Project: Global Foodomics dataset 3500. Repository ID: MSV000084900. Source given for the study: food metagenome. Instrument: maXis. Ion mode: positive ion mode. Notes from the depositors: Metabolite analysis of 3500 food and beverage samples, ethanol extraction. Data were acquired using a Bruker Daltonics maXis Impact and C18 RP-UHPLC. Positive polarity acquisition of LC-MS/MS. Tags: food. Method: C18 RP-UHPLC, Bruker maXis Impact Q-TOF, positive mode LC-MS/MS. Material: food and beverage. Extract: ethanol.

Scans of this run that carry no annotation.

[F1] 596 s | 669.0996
	[668.410, 445]
	[668.675, 988]
	[668.761, 6646]
	[668.928, 1700]
	[669.028, 462]
	[669.102, 10000]
	[669.175, 816]
	[669.434, 6416]

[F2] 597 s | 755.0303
	[117.087, 498]
	[175.130, 766]
	[184.070, 10000]
	[185.072, 481]
	[233.172, 484]
	[389.243, 457]
	[447.288, 1041]
	[563.369, 584]
	[613.507, 649]
	[679.449, 429]

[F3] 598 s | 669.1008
	[117.089, 576]
	[451.251, 583]
	[469.784, 674]
	[622.020, 1324]
	[669.095, 10000]

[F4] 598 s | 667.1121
	[284.814, 7090]
	[331.194, 7021]
	[563.358, 5391]
	[622.029, 10000]

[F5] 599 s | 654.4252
	[87.042, 524]
	[117.088, 1010]
	[144.076, 634]
	[157.117, 524]
	[175.132, 647]
	[563.370, 518]
	[654.422, 10000]

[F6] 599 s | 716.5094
	[133.082, 664]
	[184.077, 511]
	[221.133, 626]
	[239.233, 504]
	[337.272, 485]
	[575.495, 10000]
	[576.493, 3845]
	[577.499, 1182]
	[695.463, 575]
	[713.451, 741]

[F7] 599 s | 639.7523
	[89.059, 636]
	[117.086, 862]
	[177.114, 535]
	[505.323, 768]
	[636.157, 579]
	[636.403, 485]
	[639.747, 10000]

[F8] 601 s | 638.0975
	[175.128, 4414]
	[624.642, 2969]
	[634.497, 3320]
	[635.406, 6641]
	[635.653, 10000]
	[635.906, 9023]
	[636.151, 3242]

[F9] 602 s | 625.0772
	[539.999, 1121]
	[558.006, 446]
	[622.019, 10000]
	[623.022, 1729]
	[625.072, 465]

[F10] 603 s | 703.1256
	[117.087, 443]
	[184.070, 10000]
	[223.053, 471]
	[299.057, 490]
	[337.266, 976]
	[355.063, 757]
	[563.495, 781]
	[699.463, 433]
	[699.967, 528]
	[703.118, 8730]

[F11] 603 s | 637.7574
	[133.084, 4058]
	[425.257, 4348]
	[634.433, 10000]
	[634.502, 7007]
	[634.742, 5073]
	[634.940, 4541]
	[635.087, 3914]
	[635.399, 8262]
	[635.501, 5171]

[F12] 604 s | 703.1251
	[117.089, 902]
	[133.083, 1118]
	[166.088, 566]
	[184.069, 10000]
	[203.047, 431]
	[233.170, 406]
	[337.265, 1133]
	[339.284, 431]
	[355.064, 426]
	[703.118, 9106]

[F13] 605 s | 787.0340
	[117.088, 645]
	[175.129, 555]
	[184.070, 2141]
	[233.172, 358]
	[447.282, 490]
	[563.367, 538]
	[603.522, 367]
	[621.414, 346]
	[651.524, 656]
	[787.028, 10000]

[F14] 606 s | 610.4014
	[89.058, 443]
	[115.072, 352]
	[117.088, 574]
	[391.226, 348]
	[438.274, 448]
	[505.322, 538]
	[610.396, 10000]

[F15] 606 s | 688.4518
	[87.043, 366]
	[117.091, 493]
	[144.079, 353]
	[157.119, 349]
	[175.126, 400]
	[363.199, 345]
	[672.422, 400]
	[685.465, 451]
	[686.795, 323]
	[688.442, 10000]

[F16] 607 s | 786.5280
	[117.089, 430]
	[175.130, 327]
	[184.070, 2385]
	[389.242, 431]
	[447.285, 536]
	[505.322, 356]
	[563.372, 404]
	[621.411, 286]
	[679.449, 353]
	[786.527, 10000]

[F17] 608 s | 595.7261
	[133.082, 676]
	[433.270, 520]
	[447.284, 562]
	[595.721, 10000]

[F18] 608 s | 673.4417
	[133.083, 838]
	[157.116, 391]
	[431.271, 514]
	[671.918, 880]
	[673.432, 10000]

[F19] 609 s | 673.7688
	[115.073, 420]
	[133.086, 392]
	[177.114, 388]
	[313.189, 298]
	[549.348, 338]
	[667.415, 335]
	[671.212, 392]
	[671.914, 652]
	[672.168, 969]
	[673.770, 10000]

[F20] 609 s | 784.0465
	[184.070, 10000]
	[389.249, 1301]
	[447.286, 1079]
	[505.326, 1211]
	[563.372, 1301]
	[679.450, 1051]
	[780.833, 3572]
	[781.166, 3413]
	[781.498, 2549]
	[781.825, 1555]

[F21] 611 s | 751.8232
	[133.083, 606]
	[184.069, 1409]
	[361.270, 578]
	[364.266, 468]
	[387.284, 2993]
	[388.280, 492]
	[410.248, 458]
	[609.526, 549]
	[611.525, 663]
	[751.817, 10000]

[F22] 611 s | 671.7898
	[373.227, 5576]
	[389.238, 7617]
	[424.268, 5308]
	[447.281, 10000]
	[505.329, 8369]
	[563.357, 6260]
	[625.367, 5986]
	[669.433, 6191]

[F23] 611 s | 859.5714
	[115.075, 319]
	[117.090, 404]
	[184.070, 608]
	[361.214, 360]
	[447.287, 284]
	[593.381, 399]
	[600.503, 261]
	[767.503, 278]
	[855.724, 370]
	[859.571, 10000]

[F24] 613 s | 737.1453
	[115.074, 406]
	[117.090, 436]
	[132.103, 390]
	[133.083, 546]
	[175.129, 398]
	[184.072, 432]
	[384.199, 390]
	[601.510, 941]
	[735.491, 775]
	[737.140, 10000]

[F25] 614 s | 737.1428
	[133.084, 565]
	[177.108, 508]
	[601.506, 1643]
	[697.432, 404]
	[697.688, 508]
	[735.492, 1373]
	[737.141, 10000]

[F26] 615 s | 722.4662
	[89.058, 495]
	[117.088, 582]
	[144.074, 515]
	[157.118, 440]
	[337.272, 543]
	[719.454, 1228]
	[719.697, 1292]
	[719.952, 1641]
	[720.201, 440]
	[722.462, 10000]

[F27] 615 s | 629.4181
	[99.078, 2649]
	[117.090, 6875]
	[383.301, 2649]
	[390.244, 2253]
	[402.756, 2366]
	[411.339, 3295]
	[447.277, 3182]
	[563.368, 3212]
	[565.359, 2366]
	[627.899, 10000]

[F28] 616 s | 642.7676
	[117.087, 5630]
	[133.081, 4539]
	[403.234, 3950]
	[435.259, 3992]
	[447.287, 3782]
	[639.397, 10000]
	[639.648, 4749]
	[639.750, 3655]
	[640.426, 9917]
	[640.938, 8530]

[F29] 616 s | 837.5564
	[157.101, 313]
	[175.128, 304]
	[179.112, 257]
	[184.071, 704]
	[491.310, 284]
	[550.360, 284]
	[563.362, 336]
	[737.491, 250]
	[756.983, 273]
	[837.557, 10000]

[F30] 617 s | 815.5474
	[175.130, 717]
	[184.070, 10000]
	[185.069, 476]
	[447.281, 534]
	[815.546, 9849]

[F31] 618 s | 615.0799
	[117.091, 10000]
	[175.128, 5369]
	[313.195, 5491]
	[389.245, 6173]
	[505.332, 5431]
	[565.350, 5122]

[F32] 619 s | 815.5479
	[117.089, 465]
	[175.132, 248]
	[184.070, 4866]
	[185.073, 322]
	[447.285, 372]
	[505.327, 295]
	[563.360, 320]
	[621.412, 370]
	[679.446, 234]
	[815.549, 10000]

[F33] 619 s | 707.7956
	[115.070, 260]
	[133.082, 270]
	[157.118, 340]
	[175.129, 384]
	[184.070, 2642]
	[233.169, 290]
	[382.212, 303]
	[498.304, 330]
	[498.810, 280]
	[707.793, 10000]

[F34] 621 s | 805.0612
	[117.088, 1649]
	[175.131, 1630]
	[184.070, 10000]
	[389.245, 1681]
	[447.283, 1639]
	[505.325, 1744]
	[563.371, 1782]
	[621.406, 1674]
	[679.451, 1671]
	[737.493, 1338]

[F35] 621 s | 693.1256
	[117.090, 478]
	[133.086, 373]
	[166.088, 261]
	[175.129, 484]
	[190.900, 763]
	[233.175, 303]
	[505.322, 475]
	[621.408, 279]
	[691.457, 267]
	[693.116, 10000]

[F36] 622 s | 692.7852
	[99.078, 424]
	[117.089, 467]
	[177.113, 375]
	[190.900, 629]
	[389.233, 381]
	[393.208, 346]
	[447.287, 482]
	[505.322, 415]
	[621.406, 369]
	[692.782, 10000]

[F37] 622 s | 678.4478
	[99.076, 320]
	[117.090, 552]
	[175.129, 485]
	[349.178, 355]
	[675.423, 958]
	[675.671, 1655]
	[675.922, 1925]
	[676.177, 780]
	[676.434, 701]
	[678.441, 10000]

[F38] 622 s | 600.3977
	[389.251, 429]
	[433.275, 409]
	[447.285, 522]
	[460.288, 380]
	[505.323, 508]
	[557.491, 419]
	[600.396, 10000]

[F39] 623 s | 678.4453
	[115.074, 297]
	[117.089, 720]
	[133.083, 386]
	[505.323, 297]
	[675.428, 604]
	[675.678, 567]
	[675.922, 817]
	[676.173, 596]
	[676.429, 407]
	[678.443, 10000]

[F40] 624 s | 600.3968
	[108.083, 375]
	[175.123, 332]
	[409.260, 362]
	[600.395, 10000]

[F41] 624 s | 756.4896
	[115.074, 378]
	[117.089, 446]
	[166.090, 598]
	[177.111, 704]
	[184.068, 3113]
	[233.172, 419]
	[381.234, 479]
	[756.489, 10000]

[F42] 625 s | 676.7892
	[87.043, 5190]
	[115.072, 7157]
	[117.089, 10000]
	[133.083, 9726]
	[175.129, 7101]
	[313.187, 7045]
	[363.193, 5737]
	[380.239, 7704]
	[389.238, 5570]
	[563.366, 7760]

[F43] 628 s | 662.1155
	[87.043, 8750]
	[117.089, 7339]
	[133.083, 9238]
	[175.132, 8042]
	[177.109, 6904]
	[322.199, 6304]
	[431.270, 6685]
	[447.284, 10000]
	[505.333, 6846]
	[659.511, 5923]

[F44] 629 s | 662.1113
	[115.074, 9512]
	[117.087, 7642]
	[133.085, 7153]
	[175.132, 6909]
	[432.257, 6587]
	[433.266, 7969]
	[505.331, 10000]
	[551.338, 8945]
	[620.388, 9023]
	[659.508, 7725]

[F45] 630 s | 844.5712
	[117.089, 702]
	[175.129, 526]
	[186.119, 471]
	[389.245, 384]
	[447.286, 373]
	[505.325, 302]
	[563.367, 318]
	[621.410, 435]
	[737.488, 314]
	[844.568, 10000]

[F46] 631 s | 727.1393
	[87.042, 450]
	[115.075, 436]
	[166.087, 341]
	[175.130, 576]
	[337.267, 1292]
	[419.258, 293]
	[589.518, 351]
	[685.421, 317]
	[723.958, 324]
	[727.137, 10000]

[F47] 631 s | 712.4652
	[87.043, 250]
	[117.086, 585]
	[157.120, 371]
	[175.132, 325]
	[403.240, 302]
	[548.844, 325]
	[575.496, 519]
	[709.454, 417]
	[712.462, 10000]

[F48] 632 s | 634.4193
	[99.079, 390]
	[117.089, 598]
	[371.240, 399]
	[563.372, 612]
	[631.398, 404]
	[631.647, 1062]
	[631.899, 486]
	[632.151, 441]
	[632.397, 461]
	[634.413, 10000]

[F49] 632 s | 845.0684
	[186.119, 269]
	[389.239, 297]
	[447.286, 306]
	[505.326, 429]
	[621.410, 402]
	[679.449, 441]
	[790.168, 411]
	[790.510, 408]
	[843.559, 916]
	[845.068, 10000]

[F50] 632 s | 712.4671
	[59.049, 265]
	[99.078, 439]
	[115.074, 454]
	[117.089, 553]
	[157.117, 338]
	[175.125, 367]
	[505.316, 334]
	[563.359, 393]
	[709.462, 279]
	[712.461, 10000]

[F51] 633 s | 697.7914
	[99.078, 455]
	[115.073, 345]
	[117.088, 473]
	[133.086, 630]
	[175.131, 663]
	[177.113, 323]
	[190.898, 591]
	[365.102, 323]
	[391.223, 517]
	[697.787, 10000]

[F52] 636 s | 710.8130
	[117.090, 10000]
	[175.134, 4678]
	[177.109, 5591]
	[233.169, 4412]
	[447.276, 4678]
	[505.315, 5361]
	[563.355, 4297]
	[621.399, 4373]
	[667.919, 5132]
	[668.169, 4333]

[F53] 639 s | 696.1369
	[97.061, 3479]
	[117.088, 10000]
	[186.122, 3442]
	[190.897, 6665]
	[365.100, 3840]
	[447.285, 5869]
	[505.328, 3586]
	[563.367, 6450]
	[621.431, 3984]
	[657.161, 4492]

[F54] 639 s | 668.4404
	[108.084, 505]
	[117.089, 539]
	[137.106, 340]
	[157.118, 750]
	[175.131, 986]
	[366.223, 336]
	[447.284, 795]
	[651.425, 431]
	[668.436, 10000]

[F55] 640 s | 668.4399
	[87.044, 360]
	[99.079, 375]
	[115.073, 422]
	[117.089, 786]
	[133.084, 375]
	[175.131, 505]
	[389.245, 399]
	[435.250, 387]
	[505.325, 665]
	[668.434, 10000]

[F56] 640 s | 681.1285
	[117.084, 3496]
	[389.242, 4202]
	[438.285, 3804]
	[447.285, 4294]
	[461.293, 4753]
	[621.406, 3926]
	[667.413, 3835]
	[678.923, 9937]
	[679.172, 6870]
	[679.440, 10000]

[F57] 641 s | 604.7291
	[117.087, 507]
	[601.513, 476]
	[602.524, 1026]
	[604.727, 10000]

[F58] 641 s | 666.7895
	[59.051, 4263]
	[117.089, 10000]
	[177.107, 4729]
	[186.119, 3682]
	[387.226, 3953]
	[505.328, 3877]
	[551.329, 3760]
	[607.385, 3604]
	[621.407, 4109]
	[624.400, 5347]

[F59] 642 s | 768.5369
	[117.088, 519]
	[203.174, 704]
	[341.299, 3328]
	[342.304, 791]
	[361.267, 589]
	[484.287, 480]
	[627.523, 10000]
	[628.529, 5132]
	[629.531, 616]
	[726.459, 513]

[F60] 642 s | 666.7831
	[117.090, 6885]
	[133.085, 7534]
	[177.109, 7607]
	[381.224, 7534]
	[409.259, 8408]
	[435.251, 6523]
	[505.328, 6592]
	[563.372, 10000]
	[621.415, 7393]
	[663.437, 6738]

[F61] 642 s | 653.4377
	[87.044, 4765]
	[115.075, 6512]
	[117.087, 10000]
	[133.083, 8443]
	[157.119, 6133]
	[175.126, 5189]
	[446.279, 4292]
	[447.284, 6792]
	[449.258, 5803]
	[505.324, 8068]

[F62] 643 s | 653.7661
	[117.088, 529]
	[175.129, 586]
	[233.170, 485]
	[389.236, 504]
	[391.222, 463]
	[447.276, 507]
	[505.328, 510]
	[521.316, 388]
	[563.366, 466]
	[653.761, 10000]

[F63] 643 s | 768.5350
	[203.172, 461]
	[341.298, 3035]
	[342.303, 646]
	[627.523, 10000]
	[628.524, 4724]
	[629.528, 1167]
	[726.955, 466]

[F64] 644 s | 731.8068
	[117.090, 609]
	[133.084, 390]
	[157.119, 720]
	[175.132, 358]
	[184.070, 365]
	[389.245, 369]
	[589.512, 432]
	[679.458, 333]
	[693.706, 560]
	[731.809, 10000]

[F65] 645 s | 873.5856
	[117.088, 284]
	[157.100, 311]
	[175.129, 212]
	[389.244, 270]
	[447.285, 352]
	[505.326, 271]
	[563.366, 268]
	[621.404, 402]
	[679.454, 352]
	[873.586, 10000]

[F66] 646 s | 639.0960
	[108.085, 10000]
	[115.071, 4282]
	[117.089, 6937]
	[166.123, 5000]
	[186.122, 5271]
	[447.281, 6174]
	[505.320, 5316]
	[563.368, 6082]
	[621.420, 4505]
	[635.655, 5948]

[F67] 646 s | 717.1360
	[99.078, 417]
	[115.073, 314]
	[117.088, 402]
	[133.084, 404]
	[175.128, 489]
	[177.104, 252]
	[184.071, 304]
	[410.753, 275]
	[715.450, 1021]
	[717.133, 10000]

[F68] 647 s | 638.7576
	[87.043, 357]
	[117.090, 435]
	[157.122, 369]
	[389.245, 350]
	[447.278, 404]
	[505.337, 360]
	[563.367, 414]
	[635.152, 559]
	[635.406, 1073]
	[638.749, 10000]

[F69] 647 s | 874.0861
	[389.247, 267]
	[447.285, 297]
	[505.325, 332]
	[563.367, 458]
	[679.450, 398]
	[737.492, 267]
	[795.525, 334]
	[853.579, 319]
	[872.583, 678]
	[874.088, 10000]

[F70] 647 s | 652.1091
	[117.089, 8726]
	[133.084, 10000]
	[175.130, 9453]
	[389.245, 8271]
	[438.275, 9727]
	[447.276, 9819]
	[504.316, 7456]
	[525.344, 7637]
	[649.094, 7363]
	[649.434, 8091]

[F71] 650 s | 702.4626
	[117.089, 293]
	[157.097, 265]
	[157.121, 376]
	[177.114, 306]
	[184.070, 376]
	[203.049, 274]
	[389.245, 280]
	[698.979, 671]
	[699.476, 698]
	[702.458, 10000]

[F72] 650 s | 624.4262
	[477.979, 439]
	[539.996, 1055]
	[558.005, 446]
	[622.016, 10000]

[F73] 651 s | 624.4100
	[477.979, 440]
	[539.994, 1078]
	[558.007, 464]
	[622.017, 10000]
	[624.408, 451]

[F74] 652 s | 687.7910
	[99.080, 596]
	[108.085, 467]
	[117.088, 976]
	[175.128, 353]
	[190.898, 329]
	[233.172, 451]
	[389.240, 380]
	[685.417, 498]
	[685.525, 384]
	[687.781, 10000]

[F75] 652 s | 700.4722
	[117.088, 9083]
	[175.127, 4769]
	[322.186, 4465]
	[374.216, 4465]
	[432.760, 5304]
	[447.280, 5647]
	[490.307, 4961]
	[505.318, 5152]
	[563.366, 4465]
	[698.472, 10000]

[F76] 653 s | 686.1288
	[115.073, 5205]
	[190.896, 3838]
	[333.192, 3228]
	[409.263, 3547]
	[447.285, 4448]
	[682.680, 10000]
	[682.935, 8081]
	[683.182, 7588]
	[683.424, 7964]
	[684.422, 5728]

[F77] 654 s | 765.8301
	[267.261, 439]
	[269.223, 425]
	[330.272, 681]
	[341.298, 3452]
	[627.521, 10000]
	[628.527, 4019]
	[763.234, 583]
	[763.477, 493]
	[765.827, 7412]

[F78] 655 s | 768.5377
	[341.297, 3696]
	[342.302, 750]
	[627.520, 10000]
	[628.525, 4585]
	[629.522, 912]
	[765.492, 6050]
	[765.827, 7578]
	[766.162, 5034]
	[766.498, 2605]
	[766.834, 1227]

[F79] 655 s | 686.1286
	[117.087, 9844]
	[175.130, 7036]
	[439.272, 4722]
	[447.283, 4692]
	[505.320, 4875]
	[621.405, 5342]
	[682.679, 8086]
	[682.924, 7656]
	[683.177, 7930]
	[683.420, 10000]

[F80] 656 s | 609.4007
	[117.088, 768]
	[166.126, 428]
	[236.233, 1483]
	[237.237, 347]
	[254.245, 322]
	[264.262, 609]
	[282.273, 467]
	[389.241, 481]
	[447.281, 517]
	[609.399, 10000]

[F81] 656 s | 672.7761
	[108.082, 271]
	[117.088, 510]
	[175.131, 426]
	[233.170, 376]
	[389.233, 373]
	[447.282, 470]
	[475.294, 336]
	[670.427, 266]
	[670.921, 271]
	[672.768, 10000]

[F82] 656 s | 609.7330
	[99.078, 258]
	[186.119, 405]
	[236.229, 966]
	[264.263, 417]
	[282.273, 366]
	[389.248, 263]
	[447.282, 554]
	[505.320, 371]
	[563.366, 271]
	[609.731, 10000]

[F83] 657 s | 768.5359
	[341.299, 3503]
	[342.297, 860]
	[627.521, 10000]
	[628.524, 4531]
	[629.528, 938]
	[765.494, 7510]
	[765.827, 9272]
	[766.161, 5850]
	[766.497, 3540]
	[766.827, 1445]

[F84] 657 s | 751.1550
	[108.082, 351]
	[117.085, 417]
	[133.082, 285]
	[405.241, 274]
	[439.267, 260]
	[683.410, 282]
	[708.447, 271]
	[708.706, 310]
	[749.502, 536]
	[751.150, 10000]

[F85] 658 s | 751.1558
	[99.079, 442]
	[331.180, 276]
	[402.241, 281]
	[447.274, 271]
	[563.352, 464]
	[707.946, 353]
	[708.192, 343]
	[708.442, 654]
	[749.494, 328]
	[751.153, 10000]

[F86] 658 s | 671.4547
	[117.089, 7008]
	[157.118, 10000]
	[175.130, 8760]
	[380.235, 6160]
	[389.246, 7912]
	[417.252, 8535]
	[447.282, 6496]
	[563.356, 7744]
	[564.367, 6044]
	[668.427, 6612]

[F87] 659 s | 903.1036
	[175.130, 296]
	[389.238, 313]
	[447.281, 331]
	[505.323, 319]
	[563.361, 296]
	[679.447, 323]
	[737.488, 347]
	[795.526, 284]
	[843.875, 543]
	[903.104, 10000]

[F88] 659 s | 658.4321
	[108.082, 278]
	[117.087, 291]
	[244.161, 229]
	[389.240, 270]
	[419.252, 240]
	[447.283, 270]
	[467.289, 289]
	[511.326, 229]
	[563.367, 336]
	[658.428, 10000]

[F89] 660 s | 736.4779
	[99.078, 414]
	[117.089, 384]
	[133.085, 292]
	[396.236, 283]
	[438.277, 210]
	[512.811, 207]
	[649.908, 212]
	[696.934, 341]
	[697.176, 318]
	[736.476, 10000]

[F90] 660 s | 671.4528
	[117.087, 8047]
	[186.117, 7468]
	[233.151, 9929]
	[380.241, 8047]
	[405.245, 8336]
	[417.263, 7898]
	[447.284, 10000]
	[563.359, 7105]
	[668.095, 9422]
	[668.435, 8625]

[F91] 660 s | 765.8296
	[203.174, 588]
	[341.294, 1936]
	[342.300, 569]
	[527.323, 417]
	[621.405, 423]
	[627.414, 434]
	[627.520, 7764]
	[628.523, 2578]
	[741.445, 414]
	[765.824, 10000]

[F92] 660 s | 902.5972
	[117.088, 527]
	[389.244, 261]
	[447.283, 303]
	[505.320, 289]
	[563.367, 286]
	[564.372, 261]
	[737.482, 274]
	[795.528, 294]
	[844.202, 498]
	[902.600, 10000]

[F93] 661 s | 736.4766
	[117.087, 316]
	[157.118, 327]
	[233.169, 251]
	[454.271, 284]
	[505.318, 202]
	[681.431, 210]
	[696.941, 439]
	[697.431, 226]
	[697.686, 202]
	[736.474, 10000]

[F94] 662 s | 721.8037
	[117.087, 381]
	[496.327, 361]
	[504.288, 302]
	[686.686, 290]
	[718.952, 1144]
	[719.198, 1118]
	[719.446, 1471]
	[719.701, 746]
	[719.952, 401]
	[721.799, 10000]

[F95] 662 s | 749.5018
	[117.084, 5820]
	[476.284, 6069]
	[506.318, 5820]
	[563.363, 8062]
	[621.410, 10000]
	[679.436, 7314]
	[697.412, 6416]
	[707.937, 4924]
	[708.195, 7461]
	[708.448, 10000]

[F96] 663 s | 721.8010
	[133.085, 193]
	[157.118, 236]
	[175.128, 213]
	[403.240, 238]
	[491.305, 283]
	[679.439, 234]
	[718.940, 506]
	[719.200, 936]
	[719.454, 808]
	[721.801, 10000]

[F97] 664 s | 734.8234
	[117.086, 10000]
	[157.121, 4817]
	[447.283, 5767]
	[454.271, 5146]
	[467.294, 4526]
	[505.315, 5586]
	[512.312, 7188]
	[621.402, 5513]
	[697.177, 6094]
	[697.444, 5073]

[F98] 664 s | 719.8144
	[87.043, 6019]
	[117.088, 5087]
	[151.079, 4913]
	[389.240, 5973]
	[409.253, 4913]
	[431.265, 4470]
	[460.794, 4689]
	[496.313, 4424]
	[679.453, 5928]
	[716.786, 10000]

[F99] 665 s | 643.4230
	[117.088, 308]
	[157.121, 286]
	[175.128, 383]
	[351.216, 463]
	[402.250, 311]
	[448.287, 289]
	[460.287, 283]
	[505.316, 297]
	[640.391, 351]
	[643.417, 10000]

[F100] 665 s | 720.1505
	[117.088, 10000]
	[157.118, 6947]
	[175.128, 6421]
	[380.237, 6996]
	[447.268, 6421]
	[490.298, 5683]
	[491.301, 5895]
	[548.341, 5580]
	[621.394, 5787]
	[680.443, 7262]
